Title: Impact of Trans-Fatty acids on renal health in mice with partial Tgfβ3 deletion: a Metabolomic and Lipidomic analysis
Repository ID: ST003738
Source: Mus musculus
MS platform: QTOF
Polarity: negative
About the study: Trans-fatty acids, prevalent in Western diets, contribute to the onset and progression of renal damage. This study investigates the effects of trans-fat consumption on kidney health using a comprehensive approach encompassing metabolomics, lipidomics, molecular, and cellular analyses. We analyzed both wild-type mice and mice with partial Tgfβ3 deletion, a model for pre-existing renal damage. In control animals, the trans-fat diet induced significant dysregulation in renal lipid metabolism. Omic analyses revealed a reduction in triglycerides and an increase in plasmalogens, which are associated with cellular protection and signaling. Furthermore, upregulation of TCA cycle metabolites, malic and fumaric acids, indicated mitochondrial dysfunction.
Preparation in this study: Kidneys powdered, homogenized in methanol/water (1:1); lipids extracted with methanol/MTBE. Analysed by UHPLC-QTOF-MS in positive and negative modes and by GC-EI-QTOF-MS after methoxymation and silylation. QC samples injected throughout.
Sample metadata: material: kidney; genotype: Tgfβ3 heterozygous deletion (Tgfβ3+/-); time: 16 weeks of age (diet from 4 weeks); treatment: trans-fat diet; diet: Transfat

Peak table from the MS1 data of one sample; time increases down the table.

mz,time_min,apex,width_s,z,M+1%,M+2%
123.878,25.19,8.6e2,15,-,-,-
180.913,25.21,1.5e3,12,-,-,-
250.145,25.21,1.4e3,268,-,-,-
165.979,25.21,1.1e3,121,-,-,-
1004.958,25.23,1.1e3,529,-,-,-
724.870,25.23,1.1e3,237,-,-,-
178.992,25.23,9.9e2,40,-,-,-
160.986,25.24,3.0e3,10,-,-,-
95.953,25.24,1.1e3,96,-,-,-
266.151,25.24,1.1e3,200,-,-,-
104.957,25.24,1.0e3,4,-,-,-
236.929,25.24,8.8e2,10,-,-,-
365.889,25.26,1.4e3,205,-,-,-
931.943,25.26,1.3e3,818,-,-,-
806.973,25.26,1.1e3,112,-,-,-
137.900,25.28,1.2e3,196,-,-,-
174.997,25.29,1.2e3,33,-,-,-
340.203,25.29,1.1e3,180,-,-,-
170.871,25.29,1.0e3,26,-,-,-
128.997,25.29,9.3e2,8,-,-,-
1062.923,25.29,9.1e2,32,-,-,-
151.895,25.31,9.2e2,6,-,-,-
308.979,25.31,8.6e2,19,-,-,-
356.924,25.33,9.6e2,8,-,-,-
308.909,25.33,9.5e2,20,-,-,-
147.893,25.33,9.1e2,9,-,-,-
424.911,25.33,8.9e2,46,-,-,-
180.913,25.34,1.5e3,7,-,-,-
222.950,25.34,9.5e2,83,-,-,-
180.901,25.36,2.1e3,14,-,-,-
507.875,25.36,8.5e2,24,-,-,-
104.958,25.38,9.8e2,37,-,-,-
157.931,25.39,8.8e2,17,-,-,-
1046.944,25.41,8.6e2,17,-,-,-
373.954,25.44,1.6e3,15,-,-,-
187.942,25.44,1.5e3,589,-,-,-
592.836,25.44,1.3e3,428,-,-,-
147.011,25.44,9.6e2,60,-,-,-
94.919,25.46,1.5e3,205,-,-,-
397.228,25.46,9.5e2,49,-,-,-
294.988,25.48,1.6e3,43,-,-,-
299.934,25.48,9.7e2,6,-,-,-
376.928,25.48,8.8e2,6,-,-,-
206.942,25.49,1.3e3,464,-,-,-
225.897,25.49,1.1e3,32,-,-,-
219.951,25.49,9.6e2,7,-,-,-
98.939,25.51,2.2e3,129,-,-,-
165.938,25.51,8.6e2,49,-,-,-
158.938,25.53,9.9e2,11,-,-,-
356.923,25.53,8.6e2,8,-,-,-
324.890,25.53,8.5e2,10,-,-,-
792.858,25.53,8.4e2,16,-,-,-
427.858,25.53,8.4e2,12,-,-,-
1054.954,25.54,8.7e2,7,-,-,-
160.989,25.56,3.1e3,38,-,-,-
974.936,25.56,1.2e3,678,-,-,-
256.894,25.56,1.1e3,268,-,-,-
374.985,25.56,8.7e2,6,-,-,-
446.905,25.58,2.5e3,717,-,-,-
650.866,25.58,1.7e3,584,-,-,-
560.977,25.58,1.3e3,294,-,-,-
188.932,25.58,1.0e3,12,-,-,-
308.909,25.58,9.0e2,9,-,-,-
354.979,25.58,8.7e2,29,-,-,-
143.937,25.59,1.5e3,50,-,-,-
291.884,25.59,9.3e2,51,-,-,-
200.986,25.59,8.7e2,10,-,-,-
203.954,25.59,8.4e2,8,-,-,-
626.970,25.61,1.0e3,83,-,-,-
246.936,25.61,8.3e2,29,-,-,-
227.967,25.63,9.3e2,34,-,-,-
199.900,25.64,1.1e3,38,-,-,-
207.920,25.64,9.8e2,16,-,-,-
236.930,25.64,8.6e2,20,-,-,-
180.913,25.66,1.4e3,13,-,-,-
430.928,25.66,8.9e2,90,-,-,-
180.900,25.68,2.0e3,13,-,-,-
324.885,25.68,1.2e3,11,-,-,-
179.903,25.69,8.9e2,14,-,-,-
203.943,25.71,1.2e3,13,-,-,-
143.939,25.71,1.0e3,14,-,-,-
178.978,25.71,1.0e3,5,-,-,-
422.971,25.73,1.4e3,201,-,-,-
94.921,25.73,1.1e3,16,-,-,-
628.964,25.73,1.1e3,249,-,-,-
95.953,25.73,8.4e2,15,-,-,-
219.968,25.74,1.0e3,10,-,-,-
392.880,25.74,9.3e2,20,-,-,-
263.869,25.76,1.0e3,19,-,-,-
173.909,25.78,1.0e3,14,-,-,-
514.893,25.79,2.4e3,586,-,-,-
202.940,25.81,2.2e3,259,-,-,-
293.987,25.81,9.7e2,23,-,-,-
375.951,25.81,9.0e2,8,-,-,-
532.017,25.81,8.4e2,8,-,-,-
188.946,25.83,1.3e3,27,-,-,-
176.909,25.84,1.3e3,330,-,-,-
178.952,25.86,1.5e3,186,-,-,-
270.979,25.86,1.2e3,87,-,-,-
322.889,25.88,1.4e3,25,-,-,-
178.992,25.88,1.0e3,19,-,-,-
213.915,25.88,9.6e2,41,-,-,-
842.949,25.88,8.5e2,32,-,-,-
180.904,25.89,2.0e3,8,-,-,-
1072.928,25.89,9.1e2,194,-,-,-
760.960,25.89,8.7e2,17,-,-,-
227.967,25.91,9.4e2,20,-,-,-
981.938,25.91,9.4e2,41,-,-,-
294.985,25.94,1.3e3,8,-,-,-
704.976,25.94,9.8e2,332,-,-,-
134.960,25.94,8.7e2,20,-,-,-
576.973,25.94,8.6e2,62,-,-,-
180.914,25.96,1.5e3,16,-,-,-
912.936,25.96,1.5e3,453,-,-,-
117.936,25.96,1.0e3,16,-,-,-
1024.945,25.96,1.0e3,27,-,-,-
264.999,25.96,1.0e3,34,-,-,-
96.939,25.96,1.0e3,54,-,-,-
626.969,25.96,9.7e2,33,-,-,-
151.896,25.96,9.1e2,18,-,-,-
460.985,25.96,8.9e2,46,-,-,-
411.880,25.96,8.6e2,33,-,-,-
1047.937,25.98,1.4e3,729,-,-,-
990.943,25.98,1.3e3,685,-,-,-
324.888,25.98,1.3e3,8,-,-,-
660.822,25.98,1.1e3,418,-,-,-
139.006,25.98,9.6e2,10,-,-,-
660.967,25.98,9.4e2,41,-,-,-
1049.934,25.98,8.6e2,45,-,-,-
233.932,25.98,8.6e2,11,-,-,-
646.972,25.99,8.6e2,39,-,-,-
710.966,25.99,8.4e2,37,-,-,-
97.947,26.01,1.0e3,7,-,-,-
104.956,26.01,9.8e2,7,-,-,-
327.185,26.01,8.4e2,6,-,-,-
146.987,26.01,8.3e2,15,-,-,-
163.978,26.03,1.1e3,34,-,-,-
379.156,26.03,8.8e2,15,-,-,-
362.942,26.04,2.1e3,626,-,-,-
254.987,26.04,1.2e3,125,-,-,-
304.984,26.06,1.0e3,66,-,-,-
1012.929,26.08,1.0e3,166,-,-,-
104.959,26.08,8.3e2,4,-,-,-
160.989,26.09,2.7e3,7,-,-,-
160.976,26.09,2.3e3,7,-,-,-
157.931,26.09,9.3e2,43,-,-,-
233.930,26.09,8.6e2,15,-,-,-
341.109,26.11,1.7e3,593,-,-,-
204.956,26.11,1.4e3,16,-,-,-
236.929,26.11,1.1e3,21,-,-,-
119.946,26.13,8.5e2,12,-,-,-
180.900,26.14,2.3e3,16,-,-,-
676.966,26.14,9.7e2,193,-,-,-
388.874,26.16,1.4e3,625,-,-,-
105.014,26.16,9.0e2,14,-,-,-
131.969,26.18,9.9e2,230,-,-,-
262.912,26.18,8.4e2,30,-,-,-
1140.932,26.18,8.3e2,34,-,-,-
160.986,26.19,2.7e3,6,-,-,-
103.951,26.19,9.2e2,8,-,-,-
328.955,26.21,1.0e3,15,-,-,-
188.933,26.21,9.2e2,9,-,-,-
926.950,26.21,8.3e2,8,-,-,-
254.933,26.24,1.3e3,19,-,-,-
178.977,26.24,1.0e3,22,-,-,-
393.172,26.26,1.9e3,555,-,-,-
294.989,26.26,1.6e3,83,-,-,-
375.951,26.26,1.0e3,42,-,-,-
151.895,26.26,9.5e2,16,-,-,-
173.909,26.26,8.8e2,17,-,-,-
728.809,26.28,1.0e3,305,-,-,-
207.920,26.29,9.5e2,16,-,-,-
379.156,26.29,9.2e2,20,-,-,-
229.916,26.31,9.9e2,60,-,-,-
303.912,26.31,8.6e2,12,-,-,-
227.967,26.33,8.5e2,13,-,-,-
660.965,26.34,9.3e2,6,-,-,-
792.856,26.34,8.7e2,22,-,-,-
200.940,26.36,1.2e3,327,-,-,-
188.943,26.36,1.2e3,12,-,-,-
308.908,26.36,1.1e3,46,-,-,-
876.953,26.36,1.0e3,242,-,-,-
756.957,26.36,9.6e2,152,-,-,-
640.967,26.39,9.1e2,72,-,-,-
576.973,26.39,9.0e2,21,-,-,-
1054.955,26.39,8.8e2,39,-,-,-
162.839,26.41,1.8e3,410,-,-,-
180.914,26.41,1.6e3,8,-,-,-
372.974,26.41,9.7e2,62,-,-,-
123.878,26.41,9.4e2,13,-,-,-
130.889,26.41,9.2e2,10,-,-,-
889.938,26.41,8.4e2,27,-,-,-
143.936,26.43,1.2e3,12,-,-,-
308.979,26.43,8.6e2,25,-,-,-
138.907,26.44,1.3e3,431,-,-,-
678.962,26.44,1.0e3,137,-,-,-
397.227,26.44,8.7e2,38,-,-,-
158.893,26.46,2.3e3,310,-,-,-
139.891,26.46,1.2e3,387,-,-,-
574.969,26.46,1.1e3,379,-,-,-
